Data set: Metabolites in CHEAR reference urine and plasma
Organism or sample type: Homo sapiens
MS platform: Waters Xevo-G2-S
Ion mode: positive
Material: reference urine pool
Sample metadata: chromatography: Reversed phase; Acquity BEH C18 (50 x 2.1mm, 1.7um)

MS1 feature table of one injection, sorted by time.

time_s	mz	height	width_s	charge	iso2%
228	134.062	2.4e2	6	-	-
228	142.061	2.3e2	11	-	-
228	186.117	1.7e2	10	-	-
228	252.069	1.1e2	7	-	-
229	152.056	6.5e2	6	-	-
229	224.130	4.8e2	7	-	-
229	325.167	2.7e2	10	-	-
229	252.076	2.4e2	6	-	-
230	306.129	5.2e2	6	-	-
230	304.131	3.9e2	8	-	-
230	279.076	3.0e2	9	-	-
230	200.029	2.8e2	12	-	-
231	186.067	5.0e2	7	-	-
231	306.113	2.0e2	7	-	-
231	124.085	1.6e2	9	-	-
231	110.074	1.0e2	9	-	-
232	236.148	2.6e2	17	-	-
232	97.076	2.6e2	19	-	-
232	208.102	2.3e2	12	-	-
233	313.146	3.3e2	6	-	-
233	390.239	3.2e2	8	-	-
233	97.081	2.2e2	12	-	-
234	194.122	6.6e2	18	-	-
234	181.030	3.5e2	17	-	-
235	327.190	2.3e2	8	-	-
235	214.090	1.6e2	12	-	-
236	257.120	2.0e2	14	-	-
237	159.065	2.3e2	5	-	-
237	315.182	2.0e2	5	-	-
237	252.082	1.4e2	6	-	-
237	162.103	8.5e1	7	-	-
238	89.041	3.1e2	7	-	-
238	146.067	2.9e2	6	-	-
238	182.085	1.4e2	8	-	-
238	280.093	1.4e2	7	-	-
238	157.080	1.1e2	11	-	-
238	170.082	1.1e2	8	-	-
239	146.060	5.3e2	9	-	-
239	236.138	1.5e2	10	-	-
239	365.147	1.0e2	8	-	-
240	168.066	4.1e2	4	-	-
240	146.054	2.1e2	6	-	-
240	161.092	2.1e2	30	-	-
240	391.260	1.9e2	12	-	-
240	316.160	1.5e2	10	-	-
241	325.166	2.6e2	8	-	-
241	222.101	2.4e2	14	-	-
241	214.997	1.9e2	9	-	-
242	194.113	4.3e2	11	-	-
242	296.158	3.1e2	8	-	-
242	118.070	1.8e2	6	-	-
242	204.118	1.3e2	9	-	-
243	309.141	2.7e2	6	-	-
243	312.141	2.4e2	7	-	-
243	142.061	1.4e2	10	-	-
243	130.050	1.3e2	11	-	-
245	328.181	4.9e2	9	-	-
245	313.161	4.3e2	5	-	-
245	430.183	2.1e2	6	-	-
245	252.076	1.9e2	6	-	-
245	328.164	1.4e2	7	-	-
245	155.972	1.3e2	9	-	-
246	222.117	5.4e2	8	-	-
246	314.138	4.1e2	10	-	-
246	157.978	2.2e2	13	-	-
247	139.994	4.0e2	8	-	-
247	296.130	2.3e2	10	-	-
247	171.151	1.5e2	6	-	-
247	565.342	1.2e2	6	-	-
248	280.095	2.6e2	5	-	-
248	299.122	2.4e2	4	-	-
248	239.064	1.4e2	8	-	-
249	279.080	3.2e2	6	-	-
249	139.986	2.5e2	16	-	-
249	297.145	1.7e2	8	-	-
250	280.102	2.7e2	11	-	-
250	124.090	1.6e2	17	-	-
251	390.274	4.4e2	20	-	-
251	236.117	2.8e2	8	-	-
251	199.014	1.5e2	12	-	-
251	110.068	1.0e2	8	-	-
252	244.133	5.9e2	5	-	-
252	328.175	1.2e2	6	-	-
253	199.004	3.3e2	11	-	-
254	471.242	7.0e2	7	-	-
254	344.200	2.2e2	8	-	-
254	472.191	1.9e2	7	-	-
254	279.118	1.7e2	13	-	-
254	178.123	1.3e2	8	-	-
255	351.185	6.7e2	8	-	-
255	140.002	6.7e2	17	-	-
255	257.109	4.7e2	11	-	-
255	326.153	3.7e2	11	-	-
255	308.141	2.0e2	6	-	-
255	321.144	1.9e2	8	-	-
256	192.047	6.7e2	3	-	-
256	224.127	5.2e2	29	-	-
256	321.124	1.9e2	6	-	-
256	272.146	1.1e2	5	-	-
257	117.061	1.5e2	4	-	-
